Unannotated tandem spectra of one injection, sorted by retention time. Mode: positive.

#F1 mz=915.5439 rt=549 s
(160.0856, 0.380);(205.1208, 0.530);(226.9523, 1.000);(288.9306, 0.420);(329.0190, 0.410);
(382.8480, 0.620);(456.2595, 0.450);(465.2522, 0.670);(490.8548, 0.390);(498.2463, 0.450);
(516.1343, 0.410);(579.3497, 0.410);(583.0298, 0.450);(608.7291, 0.390);(678.0168, 0.410);
(840.7680, 0.450);(869.0548, 0.400);(911.5685, 0.630)

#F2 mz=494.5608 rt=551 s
(131.0698, 0.037);(155.1011, 0.044);(226.9552, 0.132);(242.2976, 0.043);(247.1277, 0.041);
(270.3285, 0.042);(286.1595, 0.045);(288.9190, 0.237);(356.9173, 0.039);(374.6555, 0.039);
(381.3028, 0.069);(385.2339, 0.050);(432.4438, 0.042);(456.2336, 0.038);(460.2853, 0.045);
(463.7805, 0.042);(492.5426, 0.056);(494.5625, 1.000)

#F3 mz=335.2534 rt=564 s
(235.1214, 0.049);(236.1363, 0.065);(240.1783, 0.043);(255.1355, 0.053);(276.1913, 0.059);
(277.2541, 0.067);(292.0376, 0.051);(292.9362, 0.044);(310.8963, 0.045);(333.1688, 0.029);
(333.2066, 0.079);(333.2489, 0.059);(335.2549, 1.000)

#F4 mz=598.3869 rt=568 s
(136.1191, 0.576);(205.1123, 0.644);(219.1314, 0.603);(226.9447, 0.685);(235.1300, 0.617);
(243.9439, 0.699);(245.8909, 0.644);(289.1878, 0.617);(302.1818, 0.576);(399.2554, 0.644);
(430.9175, 1.000);(447.3209, 0.699);(521.3019, 0.589);(538.5651, 0.603);(552.3797, 0.658);
(553.2969, 0.589);(566.8951, 0.877);(596.4147, 0.685)

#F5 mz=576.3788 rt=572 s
(250.1565, 0.051);(264.8948, 0.055);(306.8983, 0.059);(361.3204, 0.047);(373.9167, 0.045);
(437.3627, 0.052);(451.2822, 0.061);(462.8342, 0.045);(507.1263, 0.046);(512.3071, 0.049);
(529.4906, 0.050);(529.8158, 0.052);(544.8184, 0.050);(565.8806, 0.057);(573.3862, 0.065);
(574.3906, 0.083);(574.6312, 0.045);(576.3843, 1.000)

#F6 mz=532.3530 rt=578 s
(177.1050, 0.062);(179.9985, 0.064);(226.9537, 0.102);(263.1319, 0.062);(307.1524, 0.078);
(345.3239, 0.060);(366.9101, 0.134);(397.9195, 0.060);(430.9124, 0.063);(443.3300, 0.064);
(448.3603, 0.064);(451.7889, 0.063);(487.2800, 0.062);(519.5166, 0.066);(521.8859, 0.076);
(529.3568, 0.063);(530.5224, 0.090);(532.3583, 1.000)

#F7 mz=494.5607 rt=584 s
(226.9530, 0.088);(228.2307, 0.031);(240.8745, 0.037);(252.8774, 0.033);(269.0771, 0.028);
(273.7857, 0.035);(288.9183, 0.054);(329.2491, 0.033);(362.9265, 0.035);(381.2843, 0.031);
(411.1783, 0.029);(454.1239, 0.033);(460.3758, 0.030);(479.2178, 0.040);(479.6928, 0.042);
(489.8151, 0.030);(492.5440, 0.064);(494.5653, 1.000)

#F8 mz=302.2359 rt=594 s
(68.9517, 0.589);(97.1005, 0.567);(107.0821, 0.389);(135.1109, 0.556);(149.1365, 0.544);
(188.1259, 0.522);(212.2334, 0.400);(219.2109, 0.467);(237.2207, 0.467);(241.1696, 0.400);
(252.9216, 0.522);(261.9005, 0.456);(263.2389, 0.578);(266.2018, 0.556);(282.0770, 0.400);
(302.2382, 1.000)

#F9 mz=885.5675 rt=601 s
(226.9544, 0.036);(362.9237, 0.040);(413.2655, 0.316);(414.2702, 0.095);(494.5652, 0.252);
(495.3006, 1.000);(495.5741, 0.049);(496.3037, 0.245);(497.3101, 0.043);(497.3603, 0.031)

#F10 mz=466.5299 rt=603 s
(132.1683, 0.041);(185.1569, 0.034);(242.2847, 0.063);(254.9420, 0.032);(271.2984, 0.033);
(284.8115, 0.034);(345.1621, 0.034);(386.3102, 0.040);(401.7130, 0.031);(402.7988, 0.037);
(408.9818, 0.029);(411.4286, 0.037);(412.1555, 0.038);(413.2834, 0.037);(421.1458, 0.034);
(448.1086, 0.031);(464.2614, 0.034);(466.5360, 1.000)

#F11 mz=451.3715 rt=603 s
(413.2657, 1.000);(414.2682, 0.168);(451.3759, 0.137)

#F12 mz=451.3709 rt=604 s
(118.1526, 0.032);(212.0567, 0.034);(216.9420, 0.043);(301.1335, 0.059);(302.1299, 0.034);
(318.9315, 0.043);(389.7837, 0.052);(410.4922, 0.035);(412.9881, 0.035);(413.2665, 1.000);
(414.2685, 0.217);(449.2424, 0.041);(449.2850, 0.031);(451.3730, 0.294)

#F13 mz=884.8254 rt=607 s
(210.9740, 0.104);(226.9474, 0.301);(236.1731, 0.093);(280.9783, 0.104);(288.9339, 0.119);
(358.7938, 0.110);(413.2646, 0.169);(425.8515, 0.102);(482.7573, 0.097);(494.4462, 0.100);
(494.5607, 1.000);(495.2990, 0.251);(495.4779, 0.095);(495.5629, 0.407);(496.5685, 0.121);
(498.9050, 0.102);(578.8371, 0.102);(802.6821, 0.102)

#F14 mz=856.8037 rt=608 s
(209.0274, 0.089);(226.9533, 0.146);(227.9601, 0.078);(235.1315, 0.076);(281.0753, 0.091);
(320.8603, 0.082);(352.9035, 0.099);(357.1598, 0.085);(413.2597, 0.078);(413.3079, 0.076);
(466.5317, 1.000);(467.5324, 0.454);(468.5327, 0.139);(482.9502, 0.078);(517.5192, 0.091);
(718.8372, 0.083);(783.7202, 0.102);(848.7515, 0.083)

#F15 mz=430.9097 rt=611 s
(109.1032, 0.120);(158.9634, 0.244);(165.9091, 0.094);(185.9755, 0.089);(226.9517, 1.000);
(228.9527, 0.082);(252.8820, 0.082);(268.9137, 0.075);(294.9376, 0.087);(320.8647, 0.158);
(326.7161, 0.090);(349.2970, 0.075);(359.6992, 0.097);(363.9469, 0.080);(367.7880, 0.099);
(388.7940, 0.087);(398.8099, 0.083);(429.2438, 0.205)

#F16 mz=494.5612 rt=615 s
(158.9602, 0.025);(195.1376, 0.024);(224.9232, 0.031);(226.9504, 0.095);(240.2681, 0.039);
(242.2775, 0.038);(244.2487, 0.024);(288.9246, 0.036);(310.8335, 0.022);(362.9341, 0.033);
(374.9258, 0.023);(409.8032, 0.022);(413.2633, 0.027);(413.7409, 0.025);(453.7996, 0.028);
(490.8110, 0.032);(492.5353, 0.062);(494.5671, 1.000)

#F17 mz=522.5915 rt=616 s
(184.8865, 0.082);(243.3069, 0.111);(252.8677, 0.139);(254.3003, 0.086);(270.3165, 0.156);
(307.1354, 0.102);(320.8880, 0.248);(388.9785, 0.082);(406.6904, 0.094);(418.7839, 0.084);
(453.1655, 0.176);(457.8167, 0.096);(472.2112, 0.082);(481.5424, 0.088);(507.4310, 0.088);
(520.4569, 0.104);(520.5714, 0.148);(522.5981, 1.000)

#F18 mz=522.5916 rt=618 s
(184.8887, 0.108);(226.9543, 0.078);(250.2570, 0.068);(252.1118, 0.063);(270.3188, 0.062);
(289.2858, 0.062);(320.8416, 0.068);(321.8739, 0.062);(360.0049, 0.074);(362.0924, 0.069);
(386.1768, 0.069);(388.8510, 0.219);(447.0470, 0.063);(456.8565, 0.072);(519.3312, 0.097);
(519.8167, 0.082);(520.5781, 0.125);(522.5967, 1.000)

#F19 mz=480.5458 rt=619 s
(227.1283, 0.031);(234.8933, 0.030);(239.1001, 0.030);(262.9257, 0.029);(313.0584, 0.031);
(363.8291, 0.032);(365.8135, 0.031);(371.2082, 0.032);(371.7145, 0.033);(381.6649, 0.042);
(401.1663, 0.028);(413.2699, 0.136);(435.3557, 0.035);(448.6518, 0.036);(450.7325, 0.035);
(459.9825, 0.029);(478.7599, 0.041);(480.5487, 1.000)

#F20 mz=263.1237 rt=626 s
(84.9524, 0.106);(106.9503, 0.072);(147.0607, 0.068);(185.8940, 0.072);(197.0384, 0.090);
(201.1833, 0.083);(259.2915, 0.084);(261.1312, 0.363);(261.1762, 0.083);(263.1273, 1.000)

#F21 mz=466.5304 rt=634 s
(140.9612, 0.022);(143.1364, 0.020);(149.8472, 0.023);(158.9671, 0.033);(227.9512, 0.029);
(242.2865, 0.031);(250.0119, 0.017);(252.8754, 0.018);(265.9619, 0.020);(348.7544, 0.023);
(352.8082, 0.018);(390.1770, 0.017);(396.9881, 0.020);(432.2749, 0.016);(458.6650, 0.016);
(464.2253, 0.021);(464.3602, 0.027);(466.5341, 1.000)

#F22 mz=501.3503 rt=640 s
(90.9781, 0.076);(158.9661, 0.201);(173.0157, 0.076);(176.1926, 0.065);(203.1016, 0.158);
(226.9509, 1.000);(226.9842, 0.095);(227.9478, 0.109);(235.1243, 0.144);(252.8771, 0.120);
(263.1665, 0.110);(294.9327, 0.066);(295.9312, 0.064);(320.2313, 0.112);(320.8637, 0.092);
(362.9307, 0.078);(467.8054, 0.082);(498.3658, 0.075)

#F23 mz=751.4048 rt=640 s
(158.9586, 0.110);(182.8914, 0.102);(226.9513, 0.173);(268.9686, 0.094);(330.8769, 0.094);
(362.9288, 0.096);(406.2246, 0.112);(447.9057, 0.179);(471.2555, 0.102);(508.6014, 0.104);
(680.9527, 0.098);(694.3565, 0.139);(709.3789, 1.000);(710.3798, 0.444);(711.3774, 0.316);
(712.3853, 0.393);(713.3926, 0.134);(749.5013, 0.134)

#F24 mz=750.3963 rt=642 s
(226.9517, 0.241);(389.8347, 0.088);(431.1415, 0.096);(494.5614, 0.086);(515.8948, 0.090);
(569.8130, 0.101);(586.7313, 0.094);(610.3508, 0.107);(693.3621, 0.113);(694.3517, 0.099);
(702.0129, 0.088);(709.3834, 1.000);(710.3790, 0.377);(711.3785, 0.346);(712.3767, 0.185);
(713.4008, 0.115);(743.4108, 0.090);(747.8836, 0.099)

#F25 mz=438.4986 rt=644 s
(215.2597, 0.019);(216.9273, 0.022);(226.9438, 0.021);(234.0127, 0.020);(235.1619, 0.021);
(242.2788, 0.020);(243.2884, 0.023);(254.1703, 0.020);(288.7662, 0.020);(301.9120, 0.019);
(306.8984, 0.031);(346.2350, 0.026);(358.2249, 0.019);(370.9515, 0.024);(371.8068, 0.021);
(392.8112, 0.019);(417.8071, 0.028);(438.5028, 1.000)

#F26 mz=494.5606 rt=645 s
(158.9616, 0.035);(226.9507, 0.117);(242.2809, 0.018);(270.3189, 0.015);(288.9214, 0.014);
(291.2763, 0.016);(307.0586, 0.014);(311.8288, 0.014);(357.1407, 0.022);(357.9046, 0.014);
(362.9211, 0.039);(421.6970, 0.016);(441.7856, 0.014);(447.7615, 0.019);(482.9016, 0.015);
(492.3418, 0.014);(492.5465, 0.053);(494.5651, 1.000)

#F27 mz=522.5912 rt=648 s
(158.9615, 0.085);(184.8861, 0.088);(226.9470, 0.067);(237.2050, 0.046);(252.8811, 0.090);
(257.1233, 0.053);(270.3244, 0.062);(272.9727, 0.045);(274.8602, 0.050);(324.6975, 0.054);
(388.8508, 0.046);(389.8484, 0.058);(408.8446, 0.050);(445.4034, 0.048);(456.8291, 0.055);
(511.7892, 0.046);(520.5851, 0.070);(522.5983, 1.000)

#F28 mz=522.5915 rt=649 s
(184.8902, 0.081);(186.9976, 0.045);(226.9495, 0.089);(243.9471, 0.052);(258.8081, 0.050);
(270.3105, 0.085);(285.3021, 0.046);(289.1541, 0.050);(317.9301, 0.049);(320.8596, 0.190);
(332.8208, 0.049);(388.8553, 0.145);(456.8041, 0.048);(464.5224, 0.053);(475.2742, 0.054);
(519.5834, 0.055);(520.5782, 0.152);(522.5975, 1.000)

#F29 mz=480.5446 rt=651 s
(226.9517, 0.704);(228.2653, 0.889);(243.9296, 0.963);(254.2849, 0.723);(256.2960, 0.852);
(328.8858, 0.704);(342.7776, 0.815);(366.9073, 0.685);(372.8401, 0.667);(391.0818, 0.796);
(407.7753, 0.741);(413.2525, 1.000);(441.8322, 0.944);(442.3093, 0.815);(464.4932, 0.852);
(464.5275, 0.815);(477.3506, 0.796);(478.0901, 0.685)

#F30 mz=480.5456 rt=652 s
(144.1430, 0.067);(158.9620, 0.049);(185.8887, 0.041);(228.2685, 0.060);(252.2605, 0.042);
(253.8784, 0.055);(254.2782, 0.047);(257.3085, 0.041);(312.1507, 0.065);(395.8619, 0.044);
(411.1498, 0.052);(411.3274, 0.044);(422.5109, 0.049);(442.8592, 0.051);(447.0936, 0.043);
(456.8464, 0.042);(464.5129, 0.077);(480.5495, 1.000)

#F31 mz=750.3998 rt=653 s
(226.9541, 0.058);(695.3428, 0.031);(709.3806, 1.000);(710.3837, 0.402);(711.3824, 0.408);
(712.3798, 0.175);(713.3744, 0.039);(747.5694, 0.035)

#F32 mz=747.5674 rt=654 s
(693.3408, 0.046);(709.3796, 1.000);(710.3848, 0.354);(711.3791, 0.311);(712.3773, 0.043);
(745.5617, 0.040)

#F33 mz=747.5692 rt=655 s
(653.3223, 0.032);(693.3507, 0.059);(709.3791, 1.000);(710.3826, 0.438);(711.3768, 0.464);
(712.3787, 0.052);(747.5732, 0.084)

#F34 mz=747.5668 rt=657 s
(693.3411, 0.038);(709.3791, 1.000);(710.3815, 0.430);(711.3750, 0.341);(712.3793, 0.044);
(747.5682, 0.047)

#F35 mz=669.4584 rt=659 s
(132.9863, 0.107);(158.9612, 0.262);(159.9623, 0.095);(164.1605, 0.091);(226.9508, 0.386);
(263.1679, 0.138);(283.2568, 0.097);(362.9248, 0.262);(430.9083, 0.143);(438.1997, 0.101);
(483.3087, 0.093);(498.9041, 0.221);(566.9121, 0.093);(570.3881, 0.091);(640.4461, 0.116);
(666.4889, 0.091);(666.7064, 0.163);(669.4641, 1.000)

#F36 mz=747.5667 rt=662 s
(653.3235, 0.033);(693.3553, 0.042);(694.3557, 0.032);(709.3793, 1.000);(710.3824, 0.402);
(711.3801, 0.345)

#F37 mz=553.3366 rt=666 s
(144.0018, 0.040);(283.3182, 0.040);(312.2908, 0.040);(315.1992, 0.042);(322.8706, 0.044);
(336.8444, 0.042);(371.1541, 0.044);(403.3574, 0.039);(441.2169, 0.169);(442.2183, 0.041);
(497.2772, 1.000);(498.2820, 0.385);(499.2845, 0.080);(500.0688, 0.053);(508.5408, 0.060);
(550.6306, 0.051);(551.6319, 0.079);(553.3437, 0.047)

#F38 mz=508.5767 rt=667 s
(175.9627, 0.071);(176.0683, 0.073);(214.2677, 0.071);(226.9501, 0.139);(226.9721, 0.091);
(263.0900, 0.084);(271.2749, 0.076);(306.8994, 0.105);(318.7945, 0.078);(334.8055, 0.073);
(362.9523, 0.076);(406.2204, 0.079);(439.1352, 0.079);(466.9532, 0.074);(467.1295, 0.079);
(505.4999, 0.090);(506.5335, 0.127);(508.5774, 1.000)

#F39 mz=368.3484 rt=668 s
(129.9828, 0.076);(135.0575, 0.076);(151.0504, 0.105);(175.8967, 0.086);(252.8789, 0.196);
(266.1593, 0.108);(281.3151, 0.105);(282.3160, 0.647);(283.3185, 0.363);(285.3015, 0.078);
(308.3257, 0.154);(309.3319, 0.091);(312.3331, 0.095);(324.3257, 0.086);(324.7796, 0.086);
(326.3421, 0.300);(352.3571, 0.080);(368.3523, 1.000)

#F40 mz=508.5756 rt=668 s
(184.8831, 0.088);(185.0509, 0.082);(200.1991, 0.094);(226.9518, 0.172);(252.8706, 0.094);
(267.8602, 0.096);(271.9704, 0.080);(285.2965, 0.131);(291.1504, 0.082);(306.9014, 0.082);
(338.9957, 0.086);(371.1581, 0.247);(425.1900, 0.096);(453.7753, 0.174);(466.1622, 0.092);
(469.3260, 0.106);(506.5674, 0.164);(508.5789, 1.000)

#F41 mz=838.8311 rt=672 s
(158.9642, 0.139);(189.0824, 0.083);(216.9263, 0.070);(226.9528, 1.000);(297.0964, 0.095);
(310.9313, 0.071);(320.8665, 0.067);(362.9312, 0.068);(430.2530, 0.068);(430.9152, 0.114);
(431.9225, 0.071);(497.0027, 0.068);(566.8922, 0.245);(634.8922, 0.155);(674.8845, 0.071);
(702.8716, 0.132);(703.6320, 0.073);(710.3528, 0.067)

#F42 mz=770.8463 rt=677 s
(100.0745, 0.100);(158.9649, 0.477);(159.9647, 0.140);(226.9523, 1.000);(227.9509, 0.177);
(229.8056, 0.100);(362.9265, 0.220);(363.9088, 0.092);(416.9960, 0.171);(430.9197, 0.236);
(489.0880, 0.108);(498.8980, 0.464);(566.8840, 0.187);(567.8783, 0.128);(633.3234, 0.090);
(663.4501, 0.100);(702.8312, 0.106);(768.6376, 0.090)

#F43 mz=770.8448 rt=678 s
(158.9653, 0.106);(187.0517, 0.094);(200.9546, 0.081);(226.9504, 1.000);(227.2151, 0.078);
(227.9575, 0.084);(228.9627, 0.100);(289.0927, 0.080);(294.9377, 0.080);(341.2384, 0.078);
(362.9322, 0.095);(417.0178, 0.100);(430.9153, 0.109);(431.9268, 0.097);(473.0739, 0.083);
(498.8925, 0.239);(566.8848, 0.142);(634.8807, 0.184)

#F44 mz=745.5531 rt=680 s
(158.9686, 0.059);(200.9547, 0.111);(214.1629, 0.065);(226.9548, 0.178);(253.8814, 0.058);
(316.2002, 0.062);(323.8479, 0.068);(403.2177, 0.057);(430.9068, 0.058);(633.4291, 0.073);
(635.4614, 0.065);(709.3802, 1.000);(709.6370, 0.055);(710.2204, 0.060);(710.3840, 0.150);
(711.3867, 0.060);(742.4013, 0.055);(745.5573, 0.178)

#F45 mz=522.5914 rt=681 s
(184.8863, 0.105);(186.8912, 0.056);(190.9068, 0.056);(227.9538, 0.059);(252.8796, 0.082);
(270.2468, 0.061);(270.3186, 0.078);(272.3317, 0.054);(287.9197, 0.061);(296.2997, 0.056);
(388.8543, 0.100);(393.3909, 0.054);(479.4349, 0.057);(506.5433, 0.067);(519.5533, 0.109);
(519.8301, 0.059);(520.5706, 0.128);(522.5937, 1.000)

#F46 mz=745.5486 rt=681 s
(158.9627, 0.092);(226.9485, 0.170);(269.9622, 0.063);(333.0563, 0.066);(336.9260, 0.096);
(362.9335, 0.075);(365.8932, 0.063);(430.9119, 0.064);(442.8678, 0.064);(458.4000, 0.063);
(461.2296, 0.070);(608.8784, 0.085);(610.9404, 0.067);(633.4348, 0.096);(678.8925, 0.066);
(693.3452, 0.078);(709.3811, 1.000);(710.3798, 0.085)

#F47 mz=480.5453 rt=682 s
(209.1967, 0.040);(229.2264, 0.034);(242.2769, 0.038);(243.9247, 0.041);(256.3033, 0.045);
(278.2090, 0.038);(281.2949, 0.035);(319.0303, 0.035);(345.9270, 0.041);(355.2507, 0.040);
(417.0459, 0.044);(445.8058, 0.046);(464.5090, 0.053);(477.4849, 0.035);(480.5476, 1.000)

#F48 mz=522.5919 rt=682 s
(158.9642, 0.057);(166.1300, 0.061);(184.8889, 0.090);(185.8829, 0.054);(226.9494, 0.065);
(252.7787, 0.059);(252.8768, 0.133);(268.2967, 0.061);(282.3072, 0.065);(320.8589, 0.127);
(340.3527, 0.055);(386.8544, 0.070);(389.3351, 0.057);(419.4433, 0.057);(490.3249, 0.082);
(519.3208, 0.061);(520.5472, 0.111);(522.5946, 1.000)

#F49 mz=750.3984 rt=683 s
(158.9619, 0.051);(226.9518, 0.141);(362.9292, 0.056);(430.9159, 0.100);(494.5698, 0.092);
(521.2449, 0.050);(523.3293, 0.045);(693.3518, 0.072);(694.3415, 0.055);(695.3392, 0.046);
(709.3800, 1.000);(710.3813, 0.537);(711.3783, 0.506);(712.3783, 0.338);(746.8534, 0.068);
(747.5663, 0.057);(747.8442, 0.061);(748.8452, 0.055)

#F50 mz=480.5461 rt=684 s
(132.0629, 0.059);(255.2818, 0.062);(257.2795, 0.099);(299.9058, 0.059);(302.1261, 0.057);
(308.8887, 0.067);(352.9740, 0.068);(366.1598, 0.062);(371.9178, 0.079);(401.2220, 0.076);
(411.1333, 0.079);(413.2264, 0.078);(449.7821, 0.070);(472.0855, 0.070);(477.3585, 0.075);
(478.2286, 0.071);(478.3331, 0.068);(480.5526, 1.000)

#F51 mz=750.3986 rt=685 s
(158.9675, 0.049);(226.9527, 0.125);(362.9290, 0.040);(430.9052, 0.056);(447.9112, 0.040);
(653.3354, 0.040);(693.3588, 0.052);(695.3503, 0.065);(709.3790, 1.000);(710.3811, 0.388);
(711.3793, 0.449);(712.3826, 0.219);(713.3765, 0.070);(746.5620, 0.049);(746.8389, 0.056);
(747.5643, 0.121);(747.8494, 0.046);(748.5714, 0.102)

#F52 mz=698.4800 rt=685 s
(158.9628, 0.106);(226.9530, 0.907);(227.0233, 0.110);(311.2947, 0.216);(362.9236, 0.269);
(420.4145, 0.117);(430.9148, 0.309);(498.7348, 0.093);(498.8928, 0.167);(566.8937, 0.153);
(634.8745, 0.095);(634.9080, 0.110);(694.6139, 0.170);(695.6093, 0.307);(695.7039, 0.133);
(696.5160, 0.159);(696.6392, 0.235);(698.4866, 1.000)

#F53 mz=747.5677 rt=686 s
(158.9652, 0.087);(218.9221, 0.056);(226.9537, 0.112);(265.9550, 0.056);(377.9876, 0.057);
(447.9002, 0.053);(477.3238, 0.053);(521.2927, 0.092);(635.4446, 0.081);(683.8593, 0.058);
(693.3485, 0.061);(695.3542, 0.075);(699.4993, 0.057);(709.3802, 1.000);(710.3780, 0.393);
(711.3797, 0.289);(745.5571, 0.198);(747.5772, 0.229)

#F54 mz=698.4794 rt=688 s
(158.9624, 0.164);(226.9532, 0.562);(227.9502, 0.077);(294.9425, 0.123);(312.2981, 0.099);
(362.9243, 0.119);(430.9151, 0.739);(496.9361, 0.101);(498.8965, 0.216);(566.8898, 0.481);
(567.8953, 0.123);(591.3873, 0.084);(621.7661, 0.091);(693.4324, 0.084);(694.6074, 0.314);
(695.6110, 0.296);(696.6400, 0.112);(698.4807, 1.000)

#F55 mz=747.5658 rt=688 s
(158.9638, 0.075);(226.9507, 0.097);(270.9735, 0.076);(430.9166, 0.093);(521.2940, 0.097);
(523.3284, 0.078);(525.7869, 0.082);(634.4455, 0.086);(635.4520, 0.111);(659.6974, 0.162);
(693.3535, 0.083);(694.3269, 0.109);(695.3663, 0.091);(709.3793, 1.000);(710.3832, 0.666);
(711.3757, 0.364);(745.5698, 0.183);(747.5689, 0.289)

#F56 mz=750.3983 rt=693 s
(226.9509, 0.167);(308.9587, 0.054);(635.4468, 0.076);(693.3715, 0.062);(694.3546, 0.051);
(709.3827, 1.000);(709.5219, 0.051);(710.3849, 0.411);(711.3677, 0.427);(712.3882, 0.228);
(713.3864, 0.116);(746.8348, 0.070);(747.5750, 0.235);(747.6724, 0.071);(747.8405, 0.103);
(747.9866, 0.058);(748.5757, 0.298);(748.8564, 0.051)

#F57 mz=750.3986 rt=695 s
(226.9514, 0.164);(362.9263, 0.131);(430.9202, 0.071);(447.9068, 0.101);(494.5706, 0.080);
(498.8871, 0.080);(635.4642, 0.067);(694.3608, 0.066);(707.6505, 0.066);(709.3794, 1.000);
(710.3831, 0.405);(711.3816, 0.421);(712.3850, 0.398);(713.3853, 0.070);(746.8322, 0.075);
(747.5701, 0.396);(748.5772, 0.110);(750.3890, 0.080)

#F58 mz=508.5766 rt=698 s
(142.9413, 0.090);(191.1437, 0.088);(218.9991, 0.094);(226.9608, 0.118);(240.2744, 0.082);
(254.2889, 0.099);(256.2628, 0.176);(257.2705, 0.077);(282.3182, 0.079);(316.7993, 0.092);
(340.3647, 0.094);(362.9647, 0.086);(363.7879, 0.086);(371.1091, 0.081);(495.3945, 0.086);
(505.5331, 0.099);(506.5447, 0.176);(508.5810, 1.000)

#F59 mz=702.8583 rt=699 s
(107.9696, 0.106);(158.9671, 0.305);(222.1589, 0.093);(226.9511, 1.000);(228.1104, 0.104);
(228.9619, 0.130);(294.9345, 0.113);(362.9258, 0.316);(430.9165, 0.949);(439.0836, 0.104);
(498.8947, 0.151);(566.8878, 0.181);(591.3818, 0.128);(608.9064, 0.099);(634.8729, 0.130);
(669.4707, 0.097);(698.9949, 0.102);(699.4512, 0.089)

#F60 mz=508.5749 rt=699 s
(142.0621, 0.077);(205.1067, 0.063);(226.9558, 0.139);(228.8776, 0.081);(234.9026, 0.081);
(254.2942, 0.084);(256.2753, 0.070);(270.3088, 0.072);(270.9674, 0.075);(301.1725, 0.063);
(363.1844, 0.074);(371.1547, 0.139);(493.5354, 0.063);(505.3443, 0.079);(505.5073, 0.065);
(505.7650, 0.063);(506.5686, 0.216);(508.5807, 1.000)

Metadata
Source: Cyanobacteria
MS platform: maXis
Preparation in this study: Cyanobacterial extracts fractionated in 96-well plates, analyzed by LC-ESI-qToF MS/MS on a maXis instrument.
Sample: method: LC-ESI-qToF MS/MS, maXis
Study: Cyanobacteria
